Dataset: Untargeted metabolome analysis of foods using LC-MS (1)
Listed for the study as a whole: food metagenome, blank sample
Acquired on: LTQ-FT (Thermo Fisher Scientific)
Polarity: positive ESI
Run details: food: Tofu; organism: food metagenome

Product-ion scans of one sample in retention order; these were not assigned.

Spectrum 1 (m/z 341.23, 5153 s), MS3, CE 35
	99.7505 143
	110.7768 104
	187.0431 269
	233.2269 702
	243.3049 157
	251.3569 332
	267.2598 96
	272.9861 110
	299.3025 153
	323.3012 999

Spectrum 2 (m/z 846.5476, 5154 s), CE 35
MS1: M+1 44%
	688.4345 739
	689.5366 380
	728.4869 505
	729.5040 219
	792.4758 165
	793.8509 82
	810.5290 649
	811.6022 391
	828.4820 999
	829.5645 801

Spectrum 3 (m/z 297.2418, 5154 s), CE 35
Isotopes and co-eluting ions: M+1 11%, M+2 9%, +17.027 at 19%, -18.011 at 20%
	197.0703 35
	225.0425 38
	239.1112 124
	261.1307 44
	279.1680 999

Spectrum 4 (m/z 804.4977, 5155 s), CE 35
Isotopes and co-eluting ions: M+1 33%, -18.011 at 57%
	627.4614 257
	645.4344 211
	654.4852 523
	663.6490 89
	668.3890 130
	670.2727 168
	672.2302 367
	768.3898 680
	786.3440 999
	787.3813 201

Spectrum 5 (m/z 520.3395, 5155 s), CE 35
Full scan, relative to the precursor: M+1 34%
	184.0424 889
	185.0547 424
	406.3275 62
	447.3094 41
	467.0428 75
	502.7075 349
	503.5015 999
	505.1729 63
	512.2222 177
	514.3081 51

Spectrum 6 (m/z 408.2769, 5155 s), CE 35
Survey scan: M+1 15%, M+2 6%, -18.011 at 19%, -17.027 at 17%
	256.9837 117
	273.2038 145
	298.0919 135
	341.3859 582
	355.4310 129
	367.2085 133
	373.2366 158
	390.4799 999
	391.3241 357
	398.8994 182

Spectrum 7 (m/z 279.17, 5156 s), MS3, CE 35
	113.0550 145
	150.9758 148
	165.0687 275
	169.0340 274
	189.1009 150
	203.2027 267
	221.3466 319
	237.3128 142
	243.3295 305
	261.2206 999

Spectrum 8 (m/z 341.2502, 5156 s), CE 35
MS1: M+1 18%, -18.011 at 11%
	247.2549 51
	323.2427 999

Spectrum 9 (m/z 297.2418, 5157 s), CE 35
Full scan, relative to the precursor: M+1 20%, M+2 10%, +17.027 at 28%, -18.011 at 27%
	197.1423 63
	211.1540 31
	221.2426 32
	237.1999 35
	239.1633 90
	251.1447 32
	261.2141 59
	279.1741 999

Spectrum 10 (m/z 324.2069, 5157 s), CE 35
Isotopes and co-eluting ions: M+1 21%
	268.1591 999

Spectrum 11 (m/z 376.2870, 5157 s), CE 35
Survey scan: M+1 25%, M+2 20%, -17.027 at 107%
	245.1027 117
	269.0848 77
	283.2252 71
	309.1959 116
	327.2576 215
	341.3260 999
	345.0244 123
	357.2525 129
	359.1963 847
	366.8603 114

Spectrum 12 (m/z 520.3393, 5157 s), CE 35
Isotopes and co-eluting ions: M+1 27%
	157.1071 41
	184.0407 184
	184.9418 127
	379.3418 46
	476.8261 34
	486.0132 32
	503.5068 999

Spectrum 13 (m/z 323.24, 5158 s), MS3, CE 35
	150.9738 76
	161.0977 69
	169.0057 308
	178.8915 61
	183.0310 348
	197.1063 316
	245.1960 162
	247.2971 194
	287.2222 182
	305.3708 999

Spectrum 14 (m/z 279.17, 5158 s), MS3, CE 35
	147.0347 173
	168.9678 229
	173.3672 160
	177.0313 175
	182.8840 250
	203.3190 308
	221.1402 390
	223.1856 131
	243.1578 456
	261.2684 999

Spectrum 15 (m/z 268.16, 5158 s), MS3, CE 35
	212.1265 999
	252.2043 54

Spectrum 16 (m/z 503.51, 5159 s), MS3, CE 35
	313.3426 198
	367.1775 148
	443.5819 439
	444.3970 999
	485.8047 259

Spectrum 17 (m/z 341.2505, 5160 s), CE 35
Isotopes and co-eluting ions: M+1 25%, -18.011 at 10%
	120.9739 30
	245.0387 38
	305.3361 43
	323.2378 999

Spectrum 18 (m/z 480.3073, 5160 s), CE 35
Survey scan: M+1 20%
	339.3384 999
	462.1921 74

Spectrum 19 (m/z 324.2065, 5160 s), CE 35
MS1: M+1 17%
	268.2057 999

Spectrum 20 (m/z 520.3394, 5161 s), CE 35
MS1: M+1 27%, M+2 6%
	184.0024 999
	185.1201 189
	488.3912 30
	501.9802 59
	502.8477 550
	503.5298 943

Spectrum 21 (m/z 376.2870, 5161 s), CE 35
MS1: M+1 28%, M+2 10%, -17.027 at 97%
	136.9411 93
	157.1891 127
	239.1634 45
	267.2166 54
	309.2719 43
	318.9672 94
	323.3657 126
	341.3881 999
	345.3079 115
	358.8274 494

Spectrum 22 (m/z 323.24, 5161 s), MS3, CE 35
	135.1781 146
	163.1395 140
	169.1215 402
	183.0831 505
	196.9981 335
	245.3915 215
	247.3077 229
	287.2823 219
	295.3029 148
	305.3372 999

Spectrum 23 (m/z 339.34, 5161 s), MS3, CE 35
	108.9541 117
	114.8425 84
	120.9126 191
	135.0767 189
	149.0960 170
	150.9990 194
	165.1009 111
	190.8916 98
	247.3257 533
	265.3537 999

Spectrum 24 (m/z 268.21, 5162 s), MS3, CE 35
	212.1184 999
	252.1187 106

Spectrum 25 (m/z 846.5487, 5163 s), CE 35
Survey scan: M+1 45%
	246.2668 47
	688.3643 736
	728.4585 569
	746.7350 76
	792.3770 120
	810.5873 435
	828.5040 999
	829.4787 57

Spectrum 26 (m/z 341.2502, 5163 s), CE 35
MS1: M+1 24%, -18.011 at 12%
	245.1671 40
	247.2451 120
	305.1904 38
	323.2841 999

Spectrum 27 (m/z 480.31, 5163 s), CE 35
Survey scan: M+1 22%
	339.3334 999
	462.2296 79

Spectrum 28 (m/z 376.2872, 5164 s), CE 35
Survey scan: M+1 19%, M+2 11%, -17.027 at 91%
	207.0862 146
	224.7995 77
	255.3001 87
	305.0585 105
	331.1191 81
	340.3627 140
	341.3163 999
	355.0028 114
	358.0826 601
	358.9654 499

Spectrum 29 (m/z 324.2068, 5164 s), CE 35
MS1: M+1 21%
	268.1518 999

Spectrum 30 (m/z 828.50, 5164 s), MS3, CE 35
	552.4007 75
	627.4536 85
	713.5552 48
	728.5656 46
	792.3339 108
	810.5893 999
